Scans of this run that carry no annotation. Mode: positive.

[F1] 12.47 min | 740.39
mz	Int.
415.294	3
557.524	3
615.553	100
616.568	42
680.394	10
681.429	23

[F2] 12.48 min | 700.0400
mz	Int.
515.489	10
516.440	6
517.466	20
552.502	26
553.639	5
573.421	6
574.484	74
575.488	27
639.336	79
640.497	30
641.413	100
655.502	5
680.362	6
681.335	6

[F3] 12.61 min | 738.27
mz	Int.
481.033	10
547.125	9
589.991	13
591.202	11
613.461	100
614.777	25
615.612	18
676.765	14
677.716	18
679.059	30
691.204	10
693.289	15
694.347	17
719.365	21

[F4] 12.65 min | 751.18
mz	Int.
495.249	21
496.194	42
530.878	21
604.161	36
605.211	61
626.650	73
627.608	100
628.669	25
663.736	24
682.192	25
684.388	20
709.278	43
733.153	29
734.089	28

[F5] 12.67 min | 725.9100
mz	Int.
541.474	6
578.462	21
579.292	6
599.758	13
600.587	100
601.647	32
664.335	5
665.341	25
666.481	9
667.434	20
680.679	6
681.572	16
706.284	10
707.011	9

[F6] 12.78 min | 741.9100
mz	Int.
550.014	3
557.287	3
559.494	5
596.242	3
616.515	100
617.540	10
618.493	4
681.443	17
682.681	4
683.384	11
696.684	2
697.583	4
722.484	3
723.354	2

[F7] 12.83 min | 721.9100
mz	Int.
372.206	34
374.059	25
575.223	24
576.123	30
597.400	71
598.532	26
652.843	26
661.279	100
662.366	48
663.354	91
677.351	31
702.359	34
703.312	32
704.364	33

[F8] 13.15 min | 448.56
mz	Int.
163.138	18
206.962	19
253.102	38
265.022	24
279.325	19
337.270	29
351.095	26
367.704	17
388.222	25
389.290	88
390.366	100
405.075	21
419.296	19
431.286	39

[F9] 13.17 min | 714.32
mz	Int.
531.448	15
568.181	6
587.624	9
588.626	44
589.533	45
590.473	15
591.342	6
653.354	37
654.361	27
655.415	100
656.396	15
669.214	14
671.251	6
694.807	6

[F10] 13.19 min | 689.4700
mz	Int.
505.443	15
509.160	6
527.187	13
528.323	4
564.450	5
565.460	4
578.172	5
629.305	100
630.363	37
631.357	25
643.388	5
670.294	7
671.291	7
672.463	7

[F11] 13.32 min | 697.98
mz	Int.
412.051	7
441.147	5
550.590	10
551.535	9
566.273	4
572.405	100
573.500	51
574.607	9
623.002	5
628.663	9
637.211	17
638.998	6
653.462	11
678.419	6

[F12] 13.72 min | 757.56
mz	Int.
551.522	3
573.515	15
574.525	6
697.445	100
698.452	30

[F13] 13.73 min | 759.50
mz	Int.
303.191	2
480.735	3
524.218	3
575.423	10
688.575	4
691.910	6
698.761	26
699.495	100
700.505	16
701.437	6
713.129	4
714.846	3
715.909	3
736.303	4

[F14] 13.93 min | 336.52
mz	Int.
191.079	21
222.121	18
224.164	24
262.150	27
276.078	18
277.134	100
278.301	38
279.219	60
287.175	22
291.150	21
305.242	20
317.394	19
318.392	23
319.120	25

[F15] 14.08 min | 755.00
mz	Int.
497.405	12
563.170	17
571.492	22
572.642	32
585.164	7
629.505	79
630.576	53
631.546	46
694.266	15
695.372	100
696.397	95
710.411	16
735.555	7
737.557	7

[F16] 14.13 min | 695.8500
mz	Int.
413.312	3
415.346	3
549.557	21
570.831	29
571.523	100
597.638	2
607.385	2
635.300	7
636.289	2
651.490	3
676.442	3

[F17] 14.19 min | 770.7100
mz	Int.
485.275	3
587.543	10
645.578	2
647.683	2
709.673	2
710.698	26
711.464	100
712.500	22
726.502	3
727.517	6

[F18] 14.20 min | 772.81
mz	Int.
589.389	5
590.527	2
647.616	4
648.787	3
649.664	7
711.671	6
712.410	33
713.387	100
714.406	36
728.623	2
729.519	9

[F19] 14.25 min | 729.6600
mz	Int.
523.491	4
545.424	13
546.471	5
669.402	100
670.414	30
671.534	2

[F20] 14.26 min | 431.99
mz	Int.
179.950	14
181.027	8
233.233	13
275.319	8
306.257	9
327.330	14
329.332	9
330.404	13
359.445	20
373.274	28
373.927	8
399.128	6
403.120	100
415.060	8

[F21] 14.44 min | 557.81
mz	Int.
305.058	4
306.180	5
431.329	5
452.291	13
453.199	3
484.314	4
497.197	2
498.158	2
499.194	4
527.345	12
528.240	100
529.256	16
530.267	4
540.200	2

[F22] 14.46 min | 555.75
mz	Int.
245.188	2
305.180	4
430.298	4
451.244	12
452.252	3
465.298	3
483.226	4
499.301	2
527.250	100
528.269	23
529.339	5

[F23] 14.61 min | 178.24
mz	Int.
80.985	12
88.907	70
90.025	33
92.948	11
95.094	23
96.048	11
106.979	42
109.087	7
121.065	100
122.010	11
135.076	30
149.064	90
159.132	30
161.084	13

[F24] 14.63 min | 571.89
mz	Int.
305.228	18
389.197	40
446.431	17
447.398	28
509.339	24
510.336	12
511.282	29
513.307	50
542.609	35
543.386	100
544.316	52
552.364	16
553.104	17
554.301	22

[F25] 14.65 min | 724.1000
mz	Int.
441.387	13
442.439	5
577.503	15
578.633	9
598.390	9
599.508	100
600.520	55
664.707	3
665.532	6
679.558	3
680.663	3
681.505	8
707.320	3
715.915	3

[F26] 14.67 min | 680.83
mz	Int.
305.142	2
370.297	2
386.253	3
430.276	7
555.256	3
576.275	11
577.357	3
608.399	4
624.245	4
652.273	100
653.258	34
654.277	8

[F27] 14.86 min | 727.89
mz	Int.
373.205	12
433.137	13
545.467	14
609.267	11
623.313	29
653.277	39
654.241	15
655.347	16
667.489	22
668.656	15
669.479	49
698.647	20
699.377	100
700.276	30

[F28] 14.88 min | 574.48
mz	Int.
405.225	28
463.407	34
498.337	29
499.355	45
513.527	38
514.307	25
515.519	72
528.290	99
529.463	28
541.467	32
544.545	19
545.261	100
546.262	45
555.669	53

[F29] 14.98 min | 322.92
mz	Int.
151.091	14
163.011	10
169.128	7
197.039	8
204.142	6
209.088	24
221.272	10
262.202	4
276.237	30
291.147	6
294.205	100
295.170	8
305.264	4
321.387	4

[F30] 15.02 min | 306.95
mz	Int.
136.834	4
149.011	5
179.898	4
181.136	6
234.156	13
253.145	4
260.224	14
261.095	8
262.308	12
278.092	100
279.086	17
280.267	33
288.957	4
290.354	4

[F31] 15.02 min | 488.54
mz	Int.
305.205	100
306.194	66
319.140	36
386.396	40
429.415	27
430.438	67
431.384	38
440.818	22
444.420	22
455.531	40
457.548	42
469.320	23
470.453	24
471.458	30

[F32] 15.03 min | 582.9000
mz	Int.
391.073	66
405.263	18
415.302	16
429.967	21
437.285	22
471.175	20
509.105	17
522.353	35
523.386	100
524.984	26
536.161	33
539.396	27
554.609	23
563.927	27

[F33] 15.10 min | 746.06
mz	Int.
461.336	9
463.425	21
489.381	10
554.478	11
621.596	32
622.633	14
685.349	100
686.386	36
687.422	14
701.309	8
702.453	12
703.545	9
727.114	14
727.972	19

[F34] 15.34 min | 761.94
mz	Int.
441.386	27
463.313	19
478.243	29
480.365	30
504.378	16
506.519	33
571.027	20
637.555	46
692.977	16
700.267	23
701.490	100
703.119	20
717.383	42
719.594	27

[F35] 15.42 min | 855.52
mz	Int.
570.552	15
572.311	14
671.618	17
726.077	6
730.605	6
767.430	45
768.449	7
769.649	10
795.394	100
796.590	14
797.453	9
810.578	8
811.595	12
836.652	12

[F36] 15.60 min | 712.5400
mz	Int.
415.277	4
529.468	5
587.514	100
588.574	39
589.512	24
644.917	4
651.016	4
652.227	6
653.321	33
654.379	13
667.008	4
668.985	4
693.460	5
694.413	5

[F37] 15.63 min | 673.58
mz	Int.
305.219	5
389.204	16
390.208	23
391.245	7
489.462	12
490.390	5
491.372	6
548.617	5
613.342	100
614.370	38
615.314	40
654.153	4
655.221	6
656.274	5

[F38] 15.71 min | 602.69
mz	Int.
305.148	14
430.146	28
431.267	15
477.349	30
482.268	19
484.193	18
498.248	60
499.266	18
528.153	100
529.213	30
530.231	27
543.298	41
574.282	96
575.307	40

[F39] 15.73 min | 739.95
mz	Int.
555.362	5
556.563	5
614.923	18
615.581	100
616.607	15
679.354	11
680.288	20
681.572	17
693.071	8
694.077	5
695.182	8
696.279	5
720.770	7
721.499	8

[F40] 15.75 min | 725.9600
mz	Int.
541.500	8
578.378	25
599.647	12
600.530	100
601.648	28
637.429	9
653.296	18
665.308	62
666.424	13
667.276	12
681.331	25
699.334	33
706.511	15
707.354	10

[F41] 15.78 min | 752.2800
mz	Int.
466.409	14
495.241	23
496.225	21
604.289	12
605.154	19
627.550	100
628.619	18
664.198	21
682.998	13
691.076	16
692.323	45
693.818	15
705.033	13
733.787	24

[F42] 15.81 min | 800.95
mz	Int.
616.578	12
617.585	5
618.569	3
739.602	12
740.485	100
741.465	57
742.458	17

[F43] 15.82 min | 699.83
mz	Int.
515.440	7
517.442	17
552.267	10
573.572	8
574.540	36
575.601	15
630.766	9
631.905	8
639.378	45
640.371	26
641.443	100
654.031	6
680.369	6
682.503	7

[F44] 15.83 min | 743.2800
mz	Int.
559.473	13
560.392	6
618.602	2
619.489	7
645.488	3
655.353	3
657.428	3
674.974	3
683.389	100
684.433	37
699.568	7
701.570	3
724.397	3
725.545	3

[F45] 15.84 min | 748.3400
mz	Int.
465.277	56
623.548	100
661.356	49
681.022	50
687.064	49
688.343	77
689.169	67
689.976	74
704.507	66
705.455	97
706.511	58
729.701	56
730.750	64
731.592	47

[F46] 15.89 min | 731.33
mz	Int.
446.378	4
547.332	18
548.553	6
584.036	4
584.827	5
606.422	7
607.494	8
670.639	18
671.416	100
672.393	26
673.275	4
687.328	5
712.240	8
713.229	11

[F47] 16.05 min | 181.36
mz	Int.
94.965	5
99.947	3
107.089	4
109.019	10
111.086	4
123.046	58
124.908	6
135.128	26
139.067	5
145.150	9
149.123	7
153.193	10
163.022	100
164.119	13

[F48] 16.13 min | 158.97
mz	Int.
53.953	9
56.900	4
81.897	26
82.966	2
102.045	11
103.070	9
129.947	100
131.062	8
139.946	4
141.078	13

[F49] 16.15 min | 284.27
mz	Int.
97.944	7
126.059	7
158.053	100
159.074	12
207.205	7
208.977	23
223.068	7
236.984	83
238.056	23
250.996	19
253.169	26
254.095	9
255.105	26
265.134	7

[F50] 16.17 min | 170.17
mz	Int.
83.046	8
87.907	23
95.010	38
98.995	9
109.044	47
111.026	16
113.024	11
123.099	29
124.088	13
127.107	8
133.164	10
151.064	94
152.113	100
153.115	38

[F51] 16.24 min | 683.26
mz	Int.
429.235	54
430.257	17
559.532	51
593.979	28
611.342	17
624.350	17
625.262	33
640.586	17
653.325	17
654.267	100
655.344	41
664.083	23
665.117	22
666.330	23

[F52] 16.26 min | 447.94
mz	Int.
140.995	23
209.969	9
307.076	9
323.121	8
348.337	9
375.280	13
401.077	10
402.260	11
403.426	15
420.274	15
429.345	19
430.197	17
431.164	100
432.202	28

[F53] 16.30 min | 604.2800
mz	Int.
446.022	28
478.346	24
479.229	23
485.865	18
499.261	31
529.094	17
544.177	17
545.259	100
557.444	33
558.994	18
575.158	30
577.232	25
585.349	32
587.277	18

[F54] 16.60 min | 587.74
mz	Int.
502.876	15
513.148	16
518.573	28
519.218	19
519.851	34
525.452	21
526.734	27
527.340	90
528.165	52
529.211	100
541.074	29
542.076	17
569.242	24
570.070	22

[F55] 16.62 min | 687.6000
mz	Int.
403.085	8
503.341	10
504.780	8
505.509	19
574.154	14
601.405	12
618.147	13
619.105	9
620.029	18
627.438	100
628.673	42
629.523	79
668.141	8
668.854	11

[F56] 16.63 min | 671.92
mz	Int.
389.117	16
487.466	9
488.708	9
489.468	12
524.789	11
545.350	10
546.553	34
547.635	15
602.938	14
603.822	9
611.332	100
612.476	60
613.349	82
654.207	10

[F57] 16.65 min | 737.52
mz	Int.
555.510	12
612.847	23
613.534	100
614.725	15
650.789	11
652.793	11
669.084	27
670.098	19
677.237	44
678.353	38
679.374	15
690.805	16
692.077	16
718.311	16

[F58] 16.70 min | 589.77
mz	Int.
281.242	17
305.683	38
307.274	22
321.252	22
364.415	21
465.359	15
469.484	15
506.216	41
528.969	22
529.642	19
531.368	100
544.550	50
557.520	23
572.559	20

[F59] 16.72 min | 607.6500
mz	Int.
438.399	12
471.412	14
479.160	14
495.313	13
517.394	11
520.561	16
547.287	100
548.396	12
560.267	83
561.385	35
563.247	71
564.464	10
575.378	33
588.398	37

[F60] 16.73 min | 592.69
mz	Int.
281.287	41
309.269	58
310.338	61
455.442	46
488.704	35
520.420	37
531.817	31
533.214	100
545.357	89
546.503	56
549.240	84
559.314	41
560.319	48
573.578	72

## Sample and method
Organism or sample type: Mus musculus
MS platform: LTQ FT
This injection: material: motor pool tissue section
Project: mouse embryo tissue section nanoDESI data dependent collection
